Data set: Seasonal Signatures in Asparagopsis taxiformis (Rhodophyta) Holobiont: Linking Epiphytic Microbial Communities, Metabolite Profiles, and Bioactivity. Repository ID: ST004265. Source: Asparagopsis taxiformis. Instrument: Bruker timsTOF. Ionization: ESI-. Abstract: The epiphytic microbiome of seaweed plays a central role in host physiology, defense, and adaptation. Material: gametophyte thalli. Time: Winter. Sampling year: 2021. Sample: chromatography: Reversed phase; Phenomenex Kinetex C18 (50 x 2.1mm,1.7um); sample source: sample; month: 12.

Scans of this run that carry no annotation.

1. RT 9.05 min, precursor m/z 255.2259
mz	intensity [%]
255.2332	100
256.2058	1
256.2371	20
257.2405	2

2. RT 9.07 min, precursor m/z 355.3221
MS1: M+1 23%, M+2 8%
mz	intensity [%]
255.2348	14
355.3213	100

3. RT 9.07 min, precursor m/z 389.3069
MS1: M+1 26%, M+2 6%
mz	intensity [%]
330.2933	100

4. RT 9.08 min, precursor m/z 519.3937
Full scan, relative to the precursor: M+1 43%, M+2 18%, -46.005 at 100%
mz	intensity [%]
473.3834	100

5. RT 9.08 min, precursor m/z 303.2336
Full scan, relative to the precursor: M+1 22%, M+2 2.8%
mz	intensity [%]
256.2343	2
303.2334	100

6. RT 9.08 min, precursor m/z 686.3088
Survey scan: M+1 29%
mz	intensity [%]
126.9045	100
255.2316	43
313.2944	44
641.5748	93

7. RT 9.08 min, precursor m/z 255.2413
mz	intensity [%]
237.2231	100

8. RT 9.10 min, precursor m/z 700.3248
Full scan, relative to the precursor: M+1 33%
mz	intensity [%]
126.9060	51
303.2316	32
312.2916	100
641.5698	98
642.5818	32

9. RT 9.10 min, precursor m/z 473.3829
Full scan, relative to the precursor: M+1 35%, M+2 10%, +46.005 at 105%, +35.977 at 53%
mz	intensity [%]
407.2676	16
457.3541	22
473.3852	100

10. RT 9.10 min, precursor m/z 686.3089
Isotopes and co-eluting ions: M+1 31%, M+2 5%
mz	intensity [%]
126.9044	100
523.2925	63

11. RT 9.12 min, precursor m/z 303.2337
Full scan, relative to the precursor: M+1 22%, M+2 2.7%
mz	intensity [%]
219.0911	1
303.2339	100

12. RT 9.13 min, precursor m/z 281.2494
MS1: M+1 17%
mz	intensity [%]
281.2493	100

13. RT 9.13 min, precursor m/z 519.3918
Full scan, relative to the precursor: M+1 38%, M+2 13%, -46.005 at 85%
mz	intensity [%]
473.3898	100

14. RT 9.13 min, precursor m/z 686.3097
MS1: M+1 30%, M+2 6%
mz	intensity [%]
126.9057	100
379.2639	26
579.2990	25
641.5701	69

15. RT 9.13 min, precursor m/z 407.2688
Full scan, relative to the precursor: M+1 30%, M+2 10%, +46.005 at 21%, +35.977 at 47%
mz	intensity [%]
152.9678	7
363.1328	9
387.2703	7
389.2558	100
390.2558	47
407.2639	30

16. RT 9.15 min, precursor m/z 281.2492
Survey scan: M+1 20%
mz	intensity [%]
281.1869	1
281.2103	1
281.2494	100

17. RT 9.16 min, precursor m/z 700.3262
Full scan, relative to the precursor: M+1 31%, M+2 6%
mz	intensity [%]
126.9036	16
312.2917	100
496.2682	13
516.2859	15
641.5728	64
642.5721	19

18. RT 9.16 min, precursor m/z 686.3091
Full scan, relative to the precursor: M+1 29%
mz	intensity [%]
281.2496	100
312.2907	98
641.5661	95

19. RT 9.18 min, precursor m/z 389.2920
mz	intensity [%]
329.2899	100
330.2866	80

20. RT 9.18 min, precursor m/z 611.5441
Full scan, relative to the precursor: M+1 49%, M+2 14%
mz	intensity [%]
281.2491	100
282.2521	19
533.3543	3
534.3557	3

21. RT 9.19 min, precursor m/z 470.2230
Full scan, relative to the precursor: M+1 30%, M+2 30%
mz	intensity [%]
390.2582	37
391.2604	42
408.2661	32
409.2631	100

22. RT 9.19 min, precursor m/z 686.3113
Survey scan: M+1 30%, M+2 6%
mz	intensity [%]
126.9047	46
281.2473	100
312.2905	34

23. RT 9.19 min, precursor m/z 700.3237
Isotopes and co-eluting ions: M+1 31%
mz	intensity [%]
312.2901	100
476.2763	19
477.2600	20
496.2857	29
641.5741	75
642.5789	23

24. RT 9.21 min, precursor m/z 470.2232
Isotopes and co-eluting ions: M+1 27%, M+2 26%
mz	intensity [%]
390.2493	18
391.2574	63
407.2690	19
408.2667	100
409.2610	64
409.2675	55

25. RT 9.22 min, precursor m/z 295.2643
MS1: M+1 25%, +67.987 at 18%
mz	intensity [%]
295.2655	100

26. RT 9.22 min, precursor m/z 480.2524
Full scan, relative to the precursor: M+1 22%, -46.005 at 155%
mz	intensity [%]
124.9258	100

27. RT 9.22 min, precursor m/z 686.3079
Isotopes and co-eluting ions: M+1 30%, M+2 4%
mz	intensity [%]
255.2283	100
281.2521	93
282.2542	98
407.2662	96
641.5840	82

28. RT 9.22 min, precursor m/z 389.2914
mz	intensity [%]
329.2910	100

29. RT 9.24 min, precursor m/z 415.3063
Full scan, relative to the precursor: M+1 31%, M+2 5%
mz	intensity [%]
255.2335	100

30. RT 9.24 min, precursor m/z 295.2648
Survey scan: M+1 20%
mz	intensity [%]
221.0604	17
295.2651	100

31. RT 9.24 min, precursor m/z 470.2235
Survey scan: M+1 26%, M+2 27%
mz	intensity [%]
372.2506	28
390.2580	53
390.2772	30
391.2548	76
392.2588	25
407.2687	30
408.2686	54
409.2636	100
409.2870	21

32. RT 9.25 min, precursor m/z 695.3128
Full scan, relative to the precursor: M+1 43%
mz	intensity [%]
126.9067	18
695.3132	100

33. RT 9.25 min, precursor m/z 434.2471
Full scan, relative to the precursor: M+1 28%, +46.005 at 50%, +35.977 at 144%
mz	intensity [%]
239.2387	100

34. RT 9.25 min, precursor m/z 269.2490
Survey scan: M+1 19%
mz	intensity [%]
269.2490	100

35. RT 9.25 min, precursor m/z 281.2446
mz	intensity [%]
281.2484	100

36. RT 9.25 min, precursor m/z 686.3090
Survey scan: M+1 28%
mz	intensity [%]
126.9051	100
312.2888	88
329.2910	88

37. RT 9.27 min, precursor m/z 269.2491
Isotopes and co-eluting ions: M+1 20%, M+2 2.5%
mz	intensity [%]
249.9883	8
269.2484	100

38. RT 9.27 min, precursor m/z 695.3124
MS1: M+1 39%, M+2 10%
mz	intensity [%]
126.9051	34
216.8335	19
695.3123	100

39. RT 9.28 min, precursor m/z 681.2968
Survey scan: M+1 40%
mz	intensity [%]
126.9054	77
681.3006	100

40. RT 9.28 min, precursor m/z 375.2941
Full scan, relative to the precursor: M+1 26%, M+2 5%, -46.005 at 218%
mz	intensity [%]
281.2497	100

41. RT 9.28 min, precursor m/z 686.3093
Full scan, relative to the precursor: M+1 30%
mz	intensity [%]
126.9050	47
312.2839	100
329.2820	38
329.2909	31
611.1557	31
626.5598	31
641.5730	55

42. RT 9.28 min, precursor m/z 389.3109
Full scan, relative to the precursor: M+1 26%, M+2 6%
mz	intensity [%]
329.2896	100

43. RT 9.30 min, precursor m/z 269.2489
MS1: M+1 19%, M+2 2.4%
mz	intensity [%]
269.2482	100

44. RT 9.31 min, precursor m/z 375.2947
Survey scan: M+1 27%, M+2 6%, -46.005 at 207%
mz	intensity [%]
281.2477	100

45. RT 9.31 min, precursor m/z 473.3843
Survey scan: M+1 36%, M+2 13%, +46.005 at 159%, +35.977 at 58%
mz	intensity [%]
473.3870	100

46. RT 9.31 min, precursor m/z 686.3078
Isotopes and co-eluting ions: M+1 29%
mz	intensity [%]
126.9060	14
255.2277	17
281.2479	29
312.2899	29
313.2925	13
329.2870	100
330.2852	19
330.2930	18
331.2880	14
641.5794	42

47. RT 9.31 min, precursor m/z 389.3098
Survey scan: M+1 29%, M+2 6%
mz	intensity [%]
329.2879	100

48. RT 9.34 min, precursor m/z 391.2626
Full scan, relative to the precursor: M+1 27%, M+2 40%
mz	intensity [%]
331.2845	100

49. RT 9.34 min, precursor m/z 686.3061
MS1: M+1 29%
mz	intensity [%]
281.2477	63
329.2888	100
641.5735	63

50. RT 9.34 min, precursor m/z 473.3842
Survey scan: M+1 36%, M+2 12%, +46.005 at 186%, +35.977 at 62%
mz	intensity [%]
387.2782	19
473.3854	100

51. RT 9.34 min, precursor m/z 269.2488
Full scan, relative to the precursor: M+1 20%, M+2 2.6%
mz	intensity [%]
269.2499	100

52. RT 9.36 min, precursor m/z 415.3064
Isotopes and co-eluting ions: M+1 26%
mz	intensity [%]
331.2901	100

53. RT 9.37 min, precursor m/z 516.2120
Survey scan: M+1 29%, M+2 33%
mz	intensity [%]
126.9052	100

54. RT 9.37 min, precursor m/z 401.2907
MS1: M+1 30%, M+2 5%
mz	intensity [%]
150.9866	100

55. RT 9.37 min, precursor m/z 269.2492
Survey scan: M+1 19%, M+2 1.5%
mz	intensity [%]
269.2483	100

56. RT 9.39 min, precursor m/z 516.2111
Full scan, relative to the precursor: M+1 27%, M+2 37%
mz	intensity [%]
126.9051	100

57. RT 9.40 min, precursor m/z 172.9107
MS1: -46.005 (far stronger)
mz	intensity [%]
136.9350	100

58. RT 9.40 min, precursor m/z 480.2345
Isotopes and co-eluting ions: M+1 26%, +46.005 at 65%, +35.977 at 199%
mz	intensity [%]
126.9057	100
419.3016	10

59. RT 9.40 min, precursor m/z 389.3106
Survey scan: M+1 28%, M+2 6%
mz	intensity [%]
329.2887	100
330.2906	91

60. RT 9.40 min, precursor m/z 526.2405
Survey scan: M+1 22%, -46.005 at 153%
mz	intensity [%]
116.9286	2
126.9054	100
172.9101	3

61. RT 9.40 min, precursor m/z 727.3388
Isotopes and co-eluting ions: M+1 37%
mz	intensity [%]
126.9057	60
255.2328	53
313.1613	51
653.2997	100

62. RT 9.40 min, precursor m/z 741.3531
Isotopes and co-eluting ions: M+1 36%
mz	intensity [%]
126.9053	100
205.1623	68
206.1623	61
313.1584	82
653.3018	59
677.4587	32

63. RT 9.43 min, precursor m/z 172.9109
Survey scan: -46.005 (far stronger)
mz	intensity [%]
136.9340	100

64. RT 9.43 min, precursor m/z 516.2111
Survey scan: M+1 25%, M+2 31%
mz	intensity [%]
126.9053	100

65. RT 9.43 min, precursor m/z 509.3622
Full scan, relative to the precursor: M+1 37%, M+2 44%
mz	intensity [%]
126.9057	100

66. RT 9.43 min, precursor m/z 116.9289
mz	intensity [%]
100.9265	42
116.9296	100

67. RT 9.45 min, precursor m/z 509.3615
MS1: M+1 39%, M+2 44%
mz	intensity [%]
126.9042	100

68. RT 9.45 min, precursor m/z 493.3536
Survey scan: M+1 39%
mz	intensity [%]
138.0557	42
363.1858	100
433.3300	48

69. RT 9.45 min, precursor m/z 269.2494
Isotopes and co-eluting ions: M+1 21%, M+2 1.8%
mz	intensity [%]
170.2079	3
269.2488	100

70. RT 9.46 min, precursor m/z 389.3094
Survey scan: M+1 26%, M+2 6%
mz	intensity [%]
329.2845	100

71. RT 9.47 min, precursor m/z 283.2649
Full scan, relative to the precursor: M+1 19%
mz	intensity [%]
221.0652	19
283.2660	100

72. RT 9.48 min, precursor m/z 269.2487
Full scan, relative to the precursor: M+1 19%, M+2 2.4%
mz	intensity [%]
229.7534	4
269.2484	100

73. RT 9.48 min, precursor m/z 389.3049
mz	intensity [%]
329.2908	100

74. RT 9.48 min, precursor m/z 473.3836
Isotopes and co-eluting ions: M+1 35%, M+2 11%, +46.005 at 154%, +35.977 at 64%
mz	intensity [%]
219.0886	37
473.3891	100

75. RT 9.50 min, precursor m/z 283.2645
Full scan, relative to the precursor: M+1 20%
mz	intensity [%]
282.2519	16
283.2643	100

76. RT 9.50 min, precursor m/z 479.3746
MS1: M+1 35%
mz	intensity [%]
445.2471	100

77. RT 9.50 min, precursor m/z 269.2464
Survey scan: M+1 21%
mz	intensity [%]
269.2484	100

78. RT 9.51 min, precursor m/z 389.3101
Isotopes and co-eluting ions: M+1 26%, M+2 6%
mz	intensity [%]
329.2886	100

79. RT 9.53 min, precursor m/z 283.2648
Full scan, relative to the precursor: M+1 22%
mz	intensity [%]
282.2477	23
282.2554	32
283.2657	100

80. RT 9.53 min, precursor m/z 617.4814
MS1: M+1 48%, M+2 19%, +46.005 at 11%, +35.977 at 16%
mz	intensity [%]
126.9052	43
363.1842	93
531.3730	100
532.3785	28
601.4539	100
617.4842	50

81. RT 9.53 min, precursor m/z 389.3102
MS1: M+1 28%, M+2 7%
mz	intensity [%]
329.2843	100

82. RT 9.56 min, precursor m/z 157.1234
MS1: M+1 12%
mz	intensity [%]
139.1121	65
157.1225	100

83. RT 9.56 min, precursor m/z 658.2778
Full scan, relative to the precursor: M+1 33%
mz	intensity [%]
285.2632	100

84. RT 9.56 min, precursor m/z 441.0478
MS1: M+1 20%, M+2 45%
mz	intensity [%]
113.0973	100
366.3829	84
441.0495	100

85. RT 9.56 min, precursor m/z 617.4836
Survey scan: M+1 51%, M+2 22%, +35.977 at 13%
mz	intensity [%]
126.9046	47
283.2707	29
363.1844	100
364.1909	34
365.1819	23
385.0427	26
531.3734	84
532.3742	78
533.3799	32
601.4545	74
601.5936	27
617.4846	40

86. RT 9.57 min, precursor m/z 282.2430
mz	intensity [%]
237.2254	100

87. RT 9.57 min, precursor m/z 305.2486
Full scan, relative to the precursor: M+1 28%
mz	intensity [%]
126.1118	15
219.0878	38
289.1673	35
305.2509	100

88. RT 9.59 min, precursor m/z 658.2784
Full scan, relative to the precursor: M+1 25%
mz	intensity [%]
126.9062	100

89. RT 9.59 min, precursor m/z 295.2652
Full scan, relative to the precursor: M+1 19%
mz	intensity [%]
221.1450	11
295.2643	100

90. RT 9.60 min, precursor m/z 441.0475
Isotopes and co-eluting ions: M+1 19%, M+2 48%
mz	intensity [%]
132.9497	100

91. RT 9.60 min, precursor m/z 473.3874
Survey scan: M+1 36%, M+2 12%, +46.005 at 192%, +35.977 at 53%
mz	intensity [%]
219.0876	23
387.2808	13
473.3840	100
